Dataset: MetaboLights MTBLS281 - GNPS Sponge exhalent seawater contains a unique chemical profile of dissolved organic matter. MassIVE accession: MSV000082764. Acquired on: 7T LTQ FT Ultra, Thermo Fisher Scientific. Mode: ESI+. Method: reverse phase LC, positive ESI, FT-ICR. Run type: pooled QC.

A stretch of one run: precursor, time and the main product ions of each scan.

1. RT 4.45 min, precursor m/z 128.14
72.036|9; 82.901|41; 85.991|7; 99.966|8; 100.962|9; 109.960|20; 110.947|100

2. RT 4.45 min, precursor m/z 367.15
305.221|6; 306.107|5; 321.144|10; 322.157|8; 323.120|10; 331.044|15; 348.180|19; 349.063|100; 350.108|26; 357.887|5

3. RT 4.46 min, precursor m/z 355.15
290.995|4; 309.134|11; 310.069|4; 311.201|10; 319.045|12; 320.133|4; 327.104|4; 336.275|9; 337.098|100; 338.048|17

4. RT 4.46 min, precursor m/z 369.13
305.087|5; 307.077|7; 308.222|6; 309.118|5; 310.070|4; 322.223|4; 323.045|10; 324.203|11; 325.097|8; 332.128|5; 332.975|12; 333.995|5; 350.165|29; 351.033|100; 352.015|23

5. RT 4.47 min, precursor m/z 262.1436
137.034|7; 160.057|4; 169.980|4; 174.030|6; 188.045|6; 200.022|6; 201.057|6; 202.100|10; 203.063|4; 204.029|8; 205.949|5; 215.158|4; 216.095|36; 217.070|12; 218.065|20; 219.068|11; 220.016|20; 226.152|6; 232.172|5; 234.153|12; 243.143|6; 244.118|100; 245.113|22; 247.158|9

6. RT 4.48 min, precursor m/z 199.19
68.917|4; 82.949|7; 94.882|5; 96.962|5; 121.155|5; 122.138|5; 125.021|5; 127.055|5; 129.038|6; 139.054|15; 143.002|5; 153.006|13; 154.095|4; 156.996|9; 157.871|25; 163.092|16; 166.967|33; 171.009|18; 180.959|100; 181.955|17

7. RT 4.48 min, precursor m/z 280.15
178.036|4; 215.969|4; 218.195|7; 219.993|8; 222.105|35; 234.117|17; 235.039|6; 236.107|13; 244.054|9; 252.103|7; 262.081|100; 262.996|18

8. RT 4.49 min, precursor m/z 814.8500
273.756|8; 300.250|14; 425.982|6; 460.059|6; 468.157|6; 484.894|7; 533.911|13; 550.527|11; 610.951|8; 627.168|14; 635.914|7; 646.341|14; 652.576|8; 708.054|6; 709.280|11; 726.982|6; 728.010|10; 735.509|13; 752.401|7; 753.350|6; 770.333|21; 771.158|25; 779.156|19; 786.320|18; 795.936|100; 797.116|32; 803.004|11; 805.490|11

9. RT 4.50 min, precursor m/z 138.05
68.912|5; 95.904|100; 96.967|8; 109.889|19; 111.026|5; 119.931|11; 120.881|6

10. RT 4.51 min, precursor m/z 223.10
102.004|26; 102.993|5; 130.012|6; 147.985|100; 148.993|25; 163.050|7; 176.947|9; 179.111|5; 179.963|7; 181.091|5; 195.055|5; 204.067|17; 205.080|47; 206.033|5

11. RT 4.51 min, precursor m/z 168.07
97.885|5; 112.058|6; 121.994|4; 124.008|6; 125.890|100; 126.928|6; 137.901|7; 139.870|14; 149.976|52; 150.953|8

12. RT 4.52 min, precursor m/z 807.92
307.066|16; 368.203|23; 368.839|20; 382.131|28; 409.148|16; 427.383|19; 432.404|19; 652.986|15; 686.934|20; 701.984|14; 707.264|17; 712.953|15; 718.049|26; 721.032|32; 739.473|18; 743.160|14; 745.345|43; 754.070|24; 761.259|35; 764.460|16; 767.632|16; 770.944|39; 771.674|37; 772.182|27; 789.197|100; 790.099|89; 791.378|15; 798.074|34

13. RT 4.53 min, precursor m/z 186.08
113.987|5; 125.964|25; 126.987|6; 138.072|5; 140.006|18; 141.870|8; 144.023|22; 154.060|5; 157.919|5; 167.954|100; 169.103|10

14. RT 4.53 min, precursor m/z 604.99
281.317|4; 445.066|5; 476.444|4; 542.176|5; 542.982|8; 550.963|4; 558.395|5; 559.164|8; 560.083|16; 561.124|14; 567.962|8; 568.929|26; 569.781|7; 586.102|56; 587.099|100; 588.189|12; 595.928|7

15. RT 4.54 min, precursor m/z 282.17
218.084|5; 220.074|11; 222.105|13; 223.066|4; 223.995|7; 236.070|20; 238.072|12; 246.153|10; 254.033|5; 264.118|100; 265.070|16

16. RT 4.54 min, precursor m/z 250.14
190.065|5; 204.079|9; 206.031|6; 222.122|4; 232.137|100; 233.067|19

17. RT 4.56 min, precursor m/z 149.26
84.971|7; 86.051|12; 92.989|15; 103.067|34; 103.877|5; 107.022|38; 108.095|12; 116.835|6; 119.113|31; 121.022|100; 127.108|26; 127.979|33; 128.952|7; 130.914|81; 132.059|40; 133.042|20; 134.084|5

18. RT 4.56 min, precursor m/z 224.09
101.990|16; 120.889|7; 147.994|42; 148.930|18; 150.003|53; 163.011|6; 164.036|15; 165.046|8; 166.026|5; 177.019|9; 178.082|18; 179.087|6; 180.010|14; 181.115|7; 181.901|11; 182.839|5; 188.068|10; 195.951|9; 205.083|40; 206.026|100; 207.106|13; 209.145|12

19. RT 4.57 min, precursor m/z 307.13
217.054|5; 219.164|5; 234.195|5; 245.095|12; 246.014|8; 246.983|7; 248.113|6; 260.157|5; 261.113|18; 262.129|10; 263.048|19; 264.078|5; 271.060|14; 277.137|4; 279.013|6; 288.210|26; 289.062|100; 290.118|26

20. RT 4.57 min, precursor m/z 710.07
356.161|5; 470.255|5; 486.239|7; 490.324|8; 539.200|6; 545.229|11; 554.332|5; 563.817|11; 594.148|7; 597.482|6; 605.355|9; 612.100|16; 630.281|5; 648.227|12; 656.132|8; 659.911|6; 663.240|8; 665.073|11; 666.214|27; 672.767|7; 674.230|14; 675.109|12; 675.642|7; 680.141|7; 681.245|12; 689.455|8; 691.228|43; 692.068|100

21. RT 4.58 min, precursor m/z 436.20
222.095|100; 223.080|18; 364.210|26; 365.121|9; 374.054|6; 376.331|5; 390.191|8; 391.195|7; 392.232|9; 393.130|4; 400.071|10; 400.991|14; 408.235|35; 409.322|9; 418.178|92; 419.083|36

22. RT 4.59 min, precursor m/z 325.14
263.018|6; 264.082|5; 265.115|4; 268.143|63; 269.097|26; 279.048|10; 281.074|9; 289.064|9; 306.206|5; 307.050|100; 308.002|17

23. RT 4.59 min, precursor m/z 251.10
171.122|17; 191.061|4; 205.028|5; 206.998|9; 215.028|9; 223.148|6; 232.095|47; 233.066|100; 234.000|9

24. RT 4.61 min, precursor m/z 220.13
123.942|15; 150.021|4; 159.971|5; 160.999|7; 164.069|5; 174.026|33; 176.061|8; 177.076|8; 178.058|17; 191.175|5; 192.043|18; 202.049|100; 203.028|11; 205.151|6; 211.180|5

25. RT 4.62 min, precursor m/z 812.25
231.074|16; 377.173|22; 384.461|20; 399.084|16; 430.055|19; 454.224|19; 525.981|53; 570.562|21; 577.299|37; 622.216|26; 713.202|25; 738.800|26; 748.985|15; 750.149|15; 751.154|24; 768.143|59; 775.964|87; 777.467|22; 779.540|27; 783.175|25; 785.587|29; 790.164|50; 793.484|27; 794.166|100; 794.848|37; 795.561|18; 800.253|45; 804.072|30

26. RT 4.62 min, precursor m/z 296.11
232.029|100; 233.099|5; 234.111|7; 235.999|7; 237.115|5; 249.042|4; 250.073|93; 252.113|12; 252.998|4; 254.139|5; 259.966|8; 268.141|5; 277.217|32; 278.094|92; 279.086|14

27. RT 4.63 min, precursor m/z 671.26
292.127|6; 372.795|5; 377.137|4; 387.153|5; 446.855|7; 511.865|5; 519.237|4; 539.405|4; 569.889|5; 573.255|6; 574.114|5; 581.305|11; 590.886|14; 607.245|4; 608.075|12; 609.097|5; 625.034|13; 627.251|17; 630.377|4; 631.721|5; 634.885|12; 636.197|9; 644.653|4; 652.371|20; 653.153|100; 654.198|26

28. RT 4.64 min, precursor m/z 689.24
343.351|5; 428.363|5; 473.565|6; 541.756|5; 601.058|4; 616.851|6; 627.146|11; 644.852|16; 645.466|5; 653.144|13; 670.084|13; 671.027|100; 672.032|27

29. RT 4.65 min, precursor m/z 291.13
128.017|9; 218.200|4; 230.140|8; 231.056|5; 245.042|13; 246.141|10; 247.122|14; 249.062|5; 255.062|14; 263.148|6; 272.166|21; 273.039|100; 274.046|14

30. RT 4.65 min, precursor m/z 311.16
247.195|5; 249.027|7; 251.121|4; 265.057|15; 266.113|7; 267.082|14; 275.009|14; 279.036|5; 283.111|5; 293.040|100; 294.049|16

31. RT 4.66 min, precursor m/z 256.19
182.103|37; 196.065|13; 210.055|15; 211.097|4; 212.057|10; 214.094|11; 220.142|13; 221.157|4; 228.025|8; 237.238|5; 238.035|100; 239.024|20

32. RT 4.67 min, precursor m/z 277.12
190.026|4; 205.005|5; 213.107|14; 215.101|9; 217.050|6; 219.124|6; 221.048|4; 231.090|50; 232.144|8; 233.106|20; 235.130|12; 245.119|4; 249.045|7; 258.224|13; 259.062|100; 260.125|22

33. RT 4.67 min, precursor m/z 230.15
97.965|16; 125.951|100; 156.068|4; 170.116|7; 171.066|4; 184.075|6; 202.090|5; 212.083|50; 213.145|9

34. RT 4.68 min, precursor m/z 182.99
109.037|5; 125.889|4; 136.933|14; 138.046|5; 138.916|10; 139.963|4; 140.951|15; 141.881|100; 150.974|7; 155.049|16; 164.098|8; 164.953|90; 166.005|26

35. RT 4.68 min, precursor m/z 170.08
109.011|5; 109.956|14; 110.977|12; 123.964|20; 126.046|9; 127.951|44; 142.005|19; 152.014|100; 153.070|20

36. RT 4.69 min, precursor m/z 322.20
121.998|9; 123.019|8; 192.169|51; 208.008|12; 258.213|5; 260.227|6; 262.160|8; 276.145|17; 278.163|13; 286.097|8; 294.143|13; 304.140|100; 305.028|25

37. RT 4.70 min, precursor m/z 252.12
192.004|5; 206.027|8; 208.071|6; 233.152|14; 234.089|100; 235.097|8

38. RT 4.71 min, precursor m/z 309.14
223.283|4; 247.109|7; 249.186|6; 263.085|12; 264.052|7; 265.169|11; 273.120|6; 281.024|5; 290.194|12; 291.139|100; 292.056|20

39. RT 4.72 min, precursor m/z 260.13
168.118|6; 170.075|9; 186.040|12; 196.097|15; 198.193|12; 200.015|4; 213.061|5; 214.109|25; 215.059|9; 216.017|18; 224.099|12; 232.005|5; 241.064|9; 241.977|100; 243.074|23

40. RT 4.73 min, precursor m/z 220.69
124.007|5; 135.052|6; 136.996|4; 148.010|6; 151.022|6; 156.075|5; 159.880|8; 160.999|11; 162.116|6; 163.182|6; 164.044|13; 165.004|4; 174.039|19; 175.071|15; 176.042|19; 177.024|20; 178.137|25; 179.025|11; 184.101|5; 189.229|4; 190.068|6; 191.069|10; 192.112|17; 192.993|13; 202.004|100; 203.043|84; 204.128|8; 205.053|5

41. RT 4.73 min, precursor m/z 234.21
155.980|20; 174.101|100; 188.029|8; 190.039|7; 192.060|6; 206.043|7; 216.087|40; 216.965|9; 219.106|5

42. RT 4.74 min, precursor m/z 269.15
209.188|9; 223.120|11; 224.272|5; 233.128|4; 241.099|8; 251.135|100; 252.039|11

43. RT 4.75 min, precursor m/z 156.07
85.954|21; 95.924|10; 97.008|7; 99.972|7; 109.867|30; 110.938|6; 112.004|6; 112.930|5; 113.868|100; 115.064|6; 124.105|4; 125.923|5; 127.996|40; 137.934|86; 138.963|21

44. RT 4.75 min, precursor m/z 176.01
88.972|5; 118.015|4; 119.117|6; 128.953|4; 129.981|24; 134.115|5; 147.985|27; 157.068|5; 158.008|100; 158.961|31; 166.862|5

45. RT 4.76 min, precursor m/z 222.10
101.919|22; 130.095|6; 146.963|6; 147.968|100; 162.047|4; 163.128|5; 164.023|7; 166.035|5; 176.039|27; 178.009|9; 179.927|13; 193.037|5; 194.071|9; 203.108|8; 204.005|67; 205.030|7; 207.079|6; 222.099|49

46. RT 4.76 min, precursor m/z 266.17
180.047|19; 181.065|6; 198.086|24; 206.148|8; 207.046|4; 220.154|14; 220.986|5; 222.034|10; 229.990|7; 238.193|7; 248.094|100; 248.982|11

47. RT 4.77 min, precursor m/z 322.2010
122.946|7; 124.028|4; 192.128|21; 193.192|23; 261.070|12; 262.986|5; 277.054|14; 278.092|6; 279.128|11; 287.123|12; 292.171|5; 295.242|8; 305.117|100; 306.135|15

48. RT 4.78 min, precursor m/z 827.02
336.219|7; 413.964|10; 435.337|8; 517.224|8; 536.389|9; 549.308|11; 564.312|10; 565.400|21; 566.612|17; 586.253|11; 611.410|10; 655.235|10; 690.614|9; 729.210|10; 732.263|15; 743.928|21; 745.976|14; 763.667|9; 765.181|24; 783.600|10; 785.103|14; 789.827|7; 790.588|18; 792.023|19; 808.032|38; 808.656|100; 809.381|30; 810.398|8

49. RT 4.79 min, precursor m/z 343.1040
281.162|6; 283.075|4; 297.050|15; 298.120|7; 299.077|12; 306.180|4; 307.009|15; 324.128|20; 325.018|100; 326.027|22; 334.058|6

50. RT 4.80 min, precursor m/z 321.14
192.238|11; 257.160|6; 259.086|8; 261.184|11; 275.137|18; 276.096|5; 277.148|16; 278.084|4; 285.037|8; 291.133|7; 293.155|7; 303.070|100; 304.080|26

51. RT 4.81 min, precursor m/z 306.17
96.015|10; 218.204|6; 228.058|7; 244.239|7; 245.131|5; 246.059|10; 247.218|4; 248.144|5; 256.146|10; 260.148|17; 261.113|11; 262.110|25; 263.207|7; 264.076|5; 270.078|13; 271.028|4; 274.162|46; 278.179|8; 287.114|5; 288.118|100; 289.083|46
